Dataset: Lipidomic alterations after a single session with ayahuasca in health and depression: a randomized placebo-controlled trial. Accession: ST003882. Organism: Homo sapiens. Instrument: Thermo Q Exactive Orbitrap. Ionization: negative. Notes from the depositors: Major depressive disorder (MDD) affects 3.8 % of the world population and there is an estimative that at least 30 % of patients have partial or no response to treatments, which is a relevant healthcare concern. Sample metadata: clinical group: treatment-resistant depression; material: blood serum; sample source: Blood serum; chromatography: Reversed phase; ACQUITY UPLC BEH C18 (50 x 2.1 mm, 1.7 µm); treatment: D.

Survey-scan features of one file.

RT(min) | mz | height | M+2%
0.17 | 199.0609 | 1.2e5 | -
0.17 | 240.8705 | 9.9e4 | -
0.17 | 343.1758 | 9.6e4 | -
0.17 | 253.9141 | 9.5e4 | -
0.19 | 118.9268 | 3.2e5 | -
0.19 | 114.9362 | 2.4e5 | -
0.19 | 262.9531 | 2.2e5 | -
0.20 | 176.8949 | 2.7e5 | -
0.20 | 161.9135 | 2.2e5 | -
0.20 | 216.8299 | 2.0e5 | -
0.20 | 467.3073 | 1.2e5 | -
0.20 | 330.9011 | 9.8e4 | -
0.20 | 271.2280 | 9.4e4 | -
0.21 | 199.0067 | 1.3e5 | -
0.21 | 205.8669 | 1.2e5 | -
0.22 | 252.9242 | 1.8e5 | -
0.22 | 412.8400 | 1.4e5 | -
0.22 | 227.0924 | 1.3e5 | -
0.22 | 197.9098 | 1.1e5 | -
0.22 | 113.0608 | 1.1e5 | -
0.22 | 364.9849 | 9.7e4 | -
0.22 | 357.0071 | 9.3e4 | -
0.22 | 235.0457 | 9.3e4 | -
0.23 | 351.8598 | 4.8e5 | -
0.23 | 428.8375 | 4.5e5 | -
0.23 | 212.8346 | 3.8e5 | -
0.23 | 368.8705 | 3.3e5 | -
0.23 | 163.0247 | 2.6e5 | -
0.23 | 446.8473 | 1.4e5 | -
0.23 | 115.0036 | 1.3e5 | -
0.23 | 348.8655 | 1.2e5 | -
0.24 | 506.8147 | 2.0e5 | -
0.24 | 312.7310 | 1.9e5 | -
0.24 | 208.9483 | 1.2e5 | -
0.24 | 379.0544 | 1.1e5 | -
0.24 | 310.8923 | 1.1e5 | -
0.27 | 311.2953 | 1.5e5 | -
0.27 | 276.9682 | 1.3e5 | -
0.27 | 236.9177 | 1.3e5 | -
0.27 | 314.7287 | 1.3e5 | -
0.27 | 818.5837 | 1.2e5 | -
0.27 | 345.1554 | 1.1e5 | -
0.27 | 203.0238 | 9.4e4 | -
0.28 | 334.8634 | 1.7e5 | -
0.28 | 172.9500 | 1.4e5 | -
0.28 | 218.9632 | 1.2e5 | -
0.28 | 261.0979 | 1.2e5 | -
0.28 | 175.0974 | 9.4e4 | -
0.29 | 286.8985 | 1.9e5 | -
0.29 | 446.8609 | 1.8e5 | -
0.30 | 358.9514 | 3.5e5 | -
0.30 | 494.8275 | 1.8e5 | -
0.31 | 521.8429 | 2.1e5 | -
0.31 | 552.7660 | 1.9e5 | -
0.31 | 168.9993 | 1.3e5 | -
0.31 | 249.1494 | 1.2e5 | -
0.33 | 347.8780 | 5.4e5 | -
0.33 | 406.9359 | 3.9e5 | -
0.33 | 286.9253 | 2.0e5 | -
0.33 | 272.8952 | 1.5e5 | -
0.33 | 388.8789 | 1.2e5 | -
0.33 | 245.0664 | 1.1e5 | -
0.34 | 426.8527 | 3.6e5 | -
0.34 | 522.8404 | 3.5e5 | -
0.34 | 286.9284 | 2.2e5 | -
0.34 | 598.8206 | 1.5e5 | -
0.34 | 159.1024 | 1.4e5 | -
0.34 | 232.9124 | 1.4e5 | -
0.34 | 573.8046 | 1.2e5 | -
0.34 | 580.8103 | 1.0e5 | -
0.34 | 233.0664 | 9.4e4 | -
0.35 | 688.7130 | 2.2e5 | -
0.35 | 610.7890 | 1.8e5 | -
0.35 | 214.9139 | 1.5e5 | -
0.35 | 213.0768 | 1.5e5 | -
0.35 | 504.8302 | 1.5e5 | -
0.35 | 295.8876 | 1.4e5 | -
0.35 | 205.0716 | 1.4e5 | -
0.35 | 316.8858 | 1.2e5 | -
0.35 | 163.0400 | 1.1e5 | -
0.35 | 632.7712 | 9.9e4 | -
0.36 | 520.8434 | 5.5e5 | -
0.36 | 445.8626 | 2.9e5 | -
0.36 | 209.0669 | 1.4e5 | -
0.36 | 186.1134 | 1.2e5 | -
0.36 | 472.8821 | 1.1e5 | -
0.36 | 271.2279 | 1.1e5 | -
0.37 | 352.8567 | 5.5e5 | -
0.37 | 425.8554 | 2.2e5 | -
0.37 | 427.8520 | 1.2e5 | -
0.37 | 523.8399 | 1.1e5 | -
0.39 | 490.8511 | 3.8e5 | -
0.39 | 510.8097 | 3.4e5 | -
0.39 | 449.8453 | 3.0e5 | -
0.39 | 271.8979 | 1.7e5 | -
0.39 | 350.8719 | 1.5e5 | -
0.39 | 600.8179 | 1.3e5 | -
0.39 | 370.9228 | 1.2e5 | -
0.39 | 147.9464 | 1.1e5 | -
0.40 | 450.8427 | 1.8e5 | -
0.40 | 470.8278 | 1.1e5 | -
0.40 | 396.8601 | 1.0e5 | -
0.41 | 172.9651 | 1.3e5 | -
0.41 | 312.9061 | 1.3e5 | -
0.41 | 329.1603 | 1.0e5 | -
0.42 | 125.9000 | 2.9e5 | -
0.42 | 502.8332 | 2.5e5 | -
0.42 | 360.9482 | 1.8e5 | -
0.42 | 354.8541 | 1.2e5 | -
0.42 | 237.9575 | 1.2e5 | -
0.43 | 413.8732 | 2.5e5 | -
0.43 | 492.8481 | 2.4e5 | -
0.43 | 550.8592 | 1.4e5 | -
0.43 | 416.8677 | 1.0e5 | -
0.44 | 630.7436 | 2.2e5 | -
0.44 | 122.0328 | 1.0e5 | -
0.46 | 394.8629 | 2.0e5 | -
0.46 | 766.6896 | 1.4e5 | -
0.46 | 232.9367 | 1.2e5 | -
0.46 | 359.9512 | 1.0e5 | -
0.47 | 236.9529 | 4.4e5 | -
0.47 | 432.8318 | 3.7e5 | -
0.47 | 334.9925 | 2.1e5 | -
0.47 | 512.8380 | 1.6e5 | -
0.47 | 432.9879 | 1.4e5 | -
0.47 | 654.8077 | 1.1e5 | -
0.48 | 551.7682 | 2.7e5 | -
0.48 | 689.7127 | 2.0e5 | -
0.48 | 414.8210 | 1.1e5 | -
0.49 | 628.7461 | 5.5e5 | -
0.49 | 431.8348 | 5.1e5 | -
0.49 | 509.8119 | 4.1e5 | -
0.49 | 547.8627 | 3.4e5 | 37
0.49 | 237.9502 | 2.8e5 | -
0.49 | 376.9438 | 2.5e5 | -
0.49 | 378.9404 | 1.5e5 | -
0.49 | 568.8280 | 1.4e5 | -
0.49 | 192.9585 | 1.1e5 | -
0.49 | 113.0608 | 1.1e5 | -
0.49 | 145.0869 | 1.0e5 | -
0.49 | 257.9191 | 9.5e4 | -
0.51 | 451.8748 | 3.1e5 | 26
0.51 | 435.8606 | 1.5e5 | -
0.51 | 472.8412 | 1.3e5 | -
0.51 | 625.8395 | 1.3e5 | -
0.51 | 200.1736 | 1.1e5 | -
0.51 | 511.8090 | 1.0e5 | -
0.51 | 297.9170 | 9.4e4 | -
0.52 | 375.8937 | 2.8e5 | -
0.52 | 230.9346 | 2.1e5 | -
0.53 | 413.8235 | 1.4e5 | -
0.53 | 529.8520 | 1.3e5 | -
0.54 | 294.9424 | 1.9e5 | -
0.54 | 114.9361 | 1.5e5 | -
0.55 | 188.8975 | 3.5e5 | -
0.55 | 172.9650 | 1.3e5 | -
0.55 | 376.8913 | 1.2e5 | -
0.57 | 385.9703 | 2.7e5 | -
0.57 | 433.9551 | 2.4e5 | -
0.57 | 190.8945 | 2.3e5 | -
0.57 | 572.8047 | 2.2e5 | -
0.57 | 296.9198 | 1.1e5 | -
0.57 | 405.2856 | 1.1e5 | -
0.58 | 278.0005 | 5.4e5 | -
0.58 | 519.2397 | 2.1e5 | -
0.58 | 225.7959 | 1.4e5 | -
0.58 | 436.8577 | 1.1e5 | -
0.59 | 434.8609 | 5.8e5 | -
0.59 | 307.9930 | 4.3e5 | -
0.59 | 141.0107 | 1.7e5 | -
0.59 | 474.8534 | 1.6e5 | -
0.59 | 451.2914 | 1.4e5 | -
0.59 | 452.0719 | 1.1e5 | -
0.60 | 467.3117 | 1.3e5 | -
0.60 | 470.2609 | 1.1e5 | -
0.60 | 357.9743 | 1.0e5 | -
0.60 | 314.8732 | 1.0e5 | -
0.61 | 546.2587 | 3.9e5 | -
0.61 | 130.9921 | 3.7e5 | -
0.61 | 125.9000 | 2.2e5 | -
0.61 | 458.0098 | 1.7e5 | -
0.61 | 489.2474 | 1.6e5 | -
0.65 | 356.9764 | 1.5e5 | -
0.65 | 470.2791 | 1.1e5 | -
0.65 | 194.9398 | 9.8e4 | -
0.66 | 617.7364 | 3.7e5 | -
0.68 | 467.3045 | 1.9e5 | -
0.68 | 205.9891 | 1.0e5 | -
0.68 | 544.2020 | 1.0e5 | -
0.69 | 209.9689 | 5.1e5 | -
0.69 | 336.9095 | 1.6e5 | -
0.69 | 316.9254 | 1.4e5 | -
0.69 | 332.8838 | 1.3e5 | -
0.69 | 302.0098 | 1.1e5 | -
0.69 | 256.9579 | 1.1e5 | -
0.69 | 238.0774 | 1.1e5 | -
0.70 | 299.0059 | 4.3e5 | -
0.70 | 141.0532 | 3.8e5 | -
0.70 | 396.9304 | 2.6e5 | -
0.70 | 414.8866 | 2.4e5 | -
